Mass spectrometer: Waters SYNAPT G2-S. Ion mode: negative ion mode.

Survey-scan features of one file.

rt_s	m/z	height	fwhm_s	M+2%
574	651.223	2.7e3	4	-
574	639.223	2.6e3	8	-
574	577.314	1.8e3	7	-
574	750.543	1.8e3	8	-
574	561.280	1.8e3	5	-
574	447.238	1.3e3	8	-
574	619.284	1.2e3	6	-
574	898.488	1.1e3	45	-
574	565.275	9.9e2	5	-
574	419.255	9.8e2	16	-
574	653.300	9.6e2	8	-
575	821.406	7.3e3	29	24
575	765.380	7.0e3	28	22
575	271.228	6.6e3	7	-
575	570.303	5.2e3	4	-
575	899.506	2.1e3	14	-
575	879.447	1.2e3	18	-
575	403.203	1.1e3	8	-
575	248.080	1.1e3	108	-
575	216.854	1.1e3	52	-
575	805.375	1.1e3	24	-
575	853.575	1.0e3	24	-
576	660.354	3.3e3	7	-
576	640.345	1.5e3	15	-
576	480.283	1.4e3	12	-
576	851.453	1.4e3	26	-
576	405.240	1.2e3	5	-
577	425.257	5.9e3	4	-
577	541.373	4.7e3	4	-
577	415.224	3.8e3	8	-
577	267.196	3.7e3	6	-
577	547.302	3.2e3	5	-
577	487.342	2.0e3	4	-
577	452.277	1.9e3	16	-
577	433.236	1.9e3	24	-
577	874.498	9.9e2	8	-
577	788.504	9.4e2	11	-
578	495.272	7.3e3	7	-
578	793.411	6.2e3	30	-
578	563.297	2.8e3	7	-
578	776.381	2.5e3	4	-
578	583.314	2.4e3	9	-
578	513.318	2.2e3	7	-
578	315.196	2.1e3	13	-
578	850.438	1.8e3	13	-
578	927.510	1.2e3	6	-
578	627.349	1.1e3	8	-
578	377.272	1.1e3	6	-
578	923.509	9.5e2	15	-
579	587.393	8.2e3	4	-
579	858.518	5.3e3	29	-
579	636.259	5.3e3	4	-
579	493.327	5.0e3	6	-
579	489.276	4.8e3	9	-
579	560.301	4.2e3	4	-
579	553.277	3.8e3	5	-
579	595.231	3.4e3	6	-
579	554.283	2.2e3	5	-
579	777.488	1.6e3	13	-
579	515.307	1.6e3	7	-
579	737.385	1.3e3	48	-
579	491.337	1.3e3	7	-
579	531.252	1.1e3	5	-
580	608.193	8.4e3	5	-
580	673.393	6.2e3	7	-
580	392.280	2.7e3	5	-
580	795.423	2.1e3	20	-
580	743.395	1.9e3	24	-
580	508.304	1.5e3	8	-
580	847.442	1.2e3	11	-
580	768.394	1.2e3	16	-
581	241.217	6.3e3	3	-
581	311.222	4.9e3	5	-
581	800.452	1.4e3	7	-
581	984.535	1.2e3	67	-
581	183.012	1.1e3	11	-
581	819.424	9.7e2	12	-
582	303.199	6.4e3	18	-
582	459.238	4.7e3	10	-
582	593.314	3.4e3	5	-
582	907.524	1.2e3	14	-
582	407.185	1.1e3	8	-
582	893.538	1.0e3	16	-
582	459.310	1.0e3	8	-
584	552.307	8.5e3	5	-
584	749.386	4.2e3	28	-
584	466.290	3.6e3	7	-
584	521.289	2.8e3	8	-
584	595.324	1.2e3	10	-
584	911.508	1.1e3	51	-
584	999.524	1.1e3	41	-
584	661.337	9.8e2	11	-
584	812.426	9.6e2	14	-
585	578.216	8.2e3	14	-
585	503.337	7.2e3	5	-
585	351.220	4.4e3	6	-
585	603.423	4.3e3	6	-
585	539.333	3.4e3	5	-
585	776.381	3.3e3	4	-
585	305.215	1.8e3	26	-
585	953.558	1.5e3	11	-
585	892.487	1.3e3	31	-
585	850.480	1.2e3	12	-
585	874.477	1.1e3	15	-
585	851.469	1.1e3	11	-
586	767.420	3.6e3	4	-
586	699.369	2.5e3	9	-
586	390.267	2.4e3	6	-
586	923.501	1.0e3	8	-
587	279.233	9.6e3	8	-
587	653.238	5.2e3	8	-
587	997.620	3.4e3	4	-
587	588.331	2.6e3	4	-
587	750.387	2.0e3	42	-
587	337.238	1.6e3	6	-
587	445.258	1.5e3	38	-
587	621.300	1.5e3	8	-
587	767.403	1.0e3	12	-
588	573.354	7.9e3	4	-
588	632.318	2.1e3	4	-
588	494.292	1.2e3	8	-
589	607.337	3.6e3	5	-
589	607.419	2.5e3	31	-
589	423.250	1.3e3	13	-
589	567.348	9.8e2	8	-
590	271.228	5.1e3	5	-
590	363.215	4.3e3	7	-
590	417.218	3.6e3	9	-
590	848.425	1.8e3	20	-
590	750.525	1.6e3	9	-
590	501.098	1.6e3	5	-
590	635.228	1.6e3	8	-
590	581.217	1.3e3	11	-
590	939.508	9.5e2	11	-
591	469.331	7.0e3	4	-
591	561.318	5.7e3	7	-
591	277.217	4.7e3	5	-
591	739.400	4.6e3	22	-
591	577.313	4.5e3	7	-
591	395.246	3.2e3	6	-
591	953.537	3.1e3	9	-
591	902.517	1.8e3	13	-
591	735.370	1.3e3	44	-
592	321.210	6.4e3	9	-
592	574.210	5.3e3	7	-
592	497.347	5.0e3	6	-
592	221.154	2.6e3	3	-
592	952.541	2.1e3	22	-
592	979.499	1.7e3	50	-
592	487.340	1.5e3	5	-
592	579.369	1.4e3	9	-
592	649.343	1.4e3	6	-
592	393.240	1.2e3	12	-
593	567.293	7.7e3	6	-
593	341.210	3.1e3	14	-
593	521.330	2.8e3	14	-
593	861.437	2.7e3	27	-
593	603.337	2.3e3	5	-
593	863.452	1.1e3	24	-
593	821.444	1.1e3	53	-
595	439.272	2.3e3	7	-
595	908.485	1.3e3	22	-
595	464.278	1.3e3	8	-
595	917.532	1.1e3	30	-
595	915.512	9.6e2	15	-
596	699.319	2.6e3	4	-
596	599.393	2.2e3	4	-
596	926.495	1.5e3	40	-
597	552.202	6.3e3	3	-
597	450.262	6.0e3	4	-
597	507.313	4.9e3	20	-
597	317.211	4.2e3	5	-
597	283.264	3.0e3	11	-
597	579.220	2.5e3	35	-
597	483.298	2.4e3	15	-
597	997.509	1.9e3	46	-
597	673.524	1.5e3	10	-
597	590.345	1.3e3	11	-
597	661.344	1.1e3	9	-
597	694.354	1.0e3	14	-
597	609.232	9.7e2	4	-
598	469.294	5.8e3	4	-
598	983.527	2.0e3	62	-
598	375.255	1.5e3	6	-
598	807.428	1.4e3	58	-
598	628.233	1.1e3	18	-
598	510.330	1.1e3	13	-
598	624.315	1.0e3	14	-
599	587.368	3.8e3	7	-
599	511.362	3.4e3	4	-
599	623.228	2.1e3	8	-
599	544.199	1.9e3	5	-
599	934.532	1.7e3	33	-
599	487.261	1.5e3	8	-
599	449.268	1.2e3	5	-
599	951.498	1.0e3	16	-
600	621.353	5.5e3	5	-
600	612.259	3.3e3	4	-
600	435.250	2.4e3	27	-
600	827.560	2.1e3	95	-
600	714.469	2.1e3	11	-
600	679.254	2.0e3	7	-
600	601.313	1.9e3	8	-
600	448.274	1.5e3	4	-
600	751.401	1.2e3	38	-
600	687.354	1.2e3	8	-
600	771.512	9.9e2	15	-
600	608.423	9.6e2	25	-
601	981.515	5.4e3	50	-
601	802.557	4.2e3	93	-
601	509.329	2.5e3	18	-
601	828.571	2.2e3	66	-
601	954.538	1.7e3	11	-
601	800.541	1.3e3	100	-
601	763.401	9.6e2	38	-
602	653.374	4.3e3	5	-
602	925.491	2.5e3	48	-
602	610.331	1.6e3	10	-
602	493.262	1.4e3	9	-
602	530.289	1.4e3	4	-
602	752.512	1.1e3	11	-
602	522.319	9.6e2	8	-
603	499.362	7.7e3	5	-
603	664.345	3.8e3	24	20
603	466.293	3.7e3	3	-
603	269.212	3.0e3	11	-
603	365.234	2.8e3	7	-
603	471.346	2.7e3	5	-
603	431.316	2.3e3	4	-
603	505.263	2.1e3	8	-
603	970.553	1.8e3	25	-
603	353.215	1.5e3	11	-
603	721.521	1.2e3	6	-
603	833.443	1.1e3	31	-
603	523.361	1.1e3	7	-
603	853.574	9.9e2	24	-
604	525.318	6.3e3	6	-
604	391.225	3.8e3	11	-
604	891.476	2.7e3	16	-
604	902.537	2.2e3	15	-
604	750.545	1.9e3	10	-
604	335.225	9.8e2	19	-
606	529.220	4.5e3	5	-
606	613.372	2.9e3	5	-
606	667.255	2.4e3	10	-
606	640.345	2.0e3	10	-
606	407.316	1.8e3	6	-
606	762.504	1.2e3	22	-
606	922.498	1.1e3	29	-
607	649.243	5.1e3	7	-
607	539.298	2.3e3	10	-
607	409.235	2.2e3	21	-
607	923.509	1.8e3	24	-
607	345.243	1.2e3	13	-
607	913.525	1.1e3	7	-
608	520.264	8.6e3	4	-
608	927.539	5.9e3	8	-
608	681.233	4.8e3	5	-
608	847.429	4.0e3	34	-
608	969.548	3.3e3	35	-
608	598.335	1.5e3	5	-
608	134.895	1.4e3	19	-
608	519.314	1.3e3	11	-
609	420.311	5.2e3	7	-
609	678.360	3.0e3	26	-
609	953.554	2.3e3	9	-
609	831.496	2.2e3	43	-
609	569.337	1.9e3	8	-
609	513.319	1.5e3	6	-
609	921.494	1.5e3	50	-
609	409.262	1.3e3	4	-
609	719.508	1.0e3	15	-
610	527.334	3.8e3	13	-
610	670.357	2.2e3	6	-
610	830.502	1.1e3	6	-
611	432.312	2.9e3	5	-
611	569.345	2.0e3	7	-
611	808.565	1.8e3	8	-
611	863.447	1.1e3	11	-
611	490.279	1.1e3	14	-
612	608.319	6.9e3	23	-
612	455.316	5.0e3	4	-
612	792.571	1.6e3	5	-
612	352.221	1.4e3	19	-
613	506.324	6.8e3	4	-
613	479.284	5.2e3	7	-
613	495.277	3.1e3	9	-
613	610.335	3.0e3	6	-
613	534.262	1.8e3	8	-
613	417.241	1.6e3	13	-
613	924.508	1.0e3	32	-
614	469.330	5.7e3	3	-
614	507.277	4.9e3	7	-
614	494.361	3.4e3	17	-
614	477.304	3.3e3	6	-
614	952.661	2.5e3	6	-
614	651.409	1.9e3	13	-
614	725.390	1.7e3	9	-
614	565.313	1.0e3	7	-
614	840.444	9.6e2	14	-
615	525.318	9.0e3	5	-
615	468.310	8.5e3	8	-
615	612.227	3.8e3	5	-
615	279.232	2.4e3	8	-
615	319.229	2.3e3	27	-
615	537.191	1.7e3	12	-
615	365.232	1.3e3	5	-
615	893.529	1.3e3	8	-
615	859.488	1.0e3	5	-
617	637.244	9.4e3	7	-
617	269.212	4.0e3	7	-
617	595.359	2.9e3	9	-
617	561.324	2.1e3	6	-
617	639.246	1.9e3	8	-
617	550.318	1.5e3	7	-
617	866.509	1.0e3	25	-
617	827.472	1.0e3	24	-
617	594.286	9.3e2	5	-
618	343.227	3.9e3	5	-
618	865.438	1.1e3	21	-
618	854.482	9.5e2	18	-
619	447.302	5.2e3	4	-
619	521.288	3.1e3	5	-
619	789.417	1.3e3	33	-
619	869.538	1.3e3	8	-
619	495.364	1.1e3	13	-
619	503.291	1.1e3	8	-
619	860.495	1.0e3	7	-
619	563.206	9.7e2	5	-
620	497.317	6.2e3	12	-
620	638.243	5.8e3	8	-
620	463.282	4.7e3	9	-
620	778.557	4.3e3	42	-
620	854.588	3.6e3	113	-
620	455.280	3.3e3	3	-
620	381.227	2.8e3	9	-
620	705.381	1.8e3	29	-
620	961.485	1.4e3	12	-
620	770.498	1.4e3	7	-
620	546.280	1.3e3	7	-
620	698.511	1.0e3	13	-
620	718.355	1.0e3	33	-
620	727.545	1.0e3	14	-
620	829.575	9.8e2	32	-
620	783.514	9.6e2	11	-
621	521.325	7.6e3	11	-
621	830.588	6.6e3	102	-
621	351.217	6.2e3	24	-
621	281.248	5.1e3	8	-
621	826.557	4.9e3	78	-
621	619.420	4.4e3	14	-
621	850.556	2.5e3	67	-
621	852.572	2.4e3	68	-
621	577.384	2.3e3	3	-
621	481.297	2.1e3	14	-
621	624.350	1.4e3	8	-
621	621.248	1.1e3	10	-
621	761.531	1.0e3	11	-
621	919.544	9.5e2	23	-
622	433.331	8.3e3	4	-
622	874.502	1.2e3	28	-
622	930.499	1.0e3	9	-
622	774.496	9.5e2	5	-
623	638.275	8.4e3	4	-
623	536.207	6.5e3	4	-
623	363.216	2.8e3	13	-
623	816.572	1.8e3	4	-
623	492.311	1.6e3	11	-
623	464.284	1.4e3	9	-
624	438.297	7.2e3	4	-
626	489.276	6.3e3	7	-
626	457.295	5.6e3	6	-
626	464.314	5.3e3	5	-
626	567.329	5.0e3	7	-
626	524.335	4.3e3	5	-
626	487.243	3.2e3	6	-
626	283.110	2.9e3	7	-
626	822.498	1.8e3	11	-
628	457.331	6.3e3	4	-
628	471.266	2.1e3	9	-
629	466.329	9.6e3	4	-
629	505.272	1.3e3	12	-
630	875.487	6.4e3	10	-
630	800.451	5.8e3	6	24
630	622.335	4.7e3	33	-
630	704.376	4.2e3	25	-
630	595.324	3.4e3	11	-
630	706.391	2.9e3	16	-
630	880.516	2.9e3	8	-
630	874.507	2.4e3	8	-
630	690.361	1.9e3	6	-
630	905.497	1.9e3	9	-
630	875.525	1.9e3	10	-
630	636.349	1.9e3	8	-
630	726.460	1.8e3	6	-
630	806.495	1.6e3	13	-
630	321.243	1.5e3	6	-
630	888.446	1.5e3	13	-
630	828.478	1.4e3	10	-
630	1009.470	1.4e3	10	-
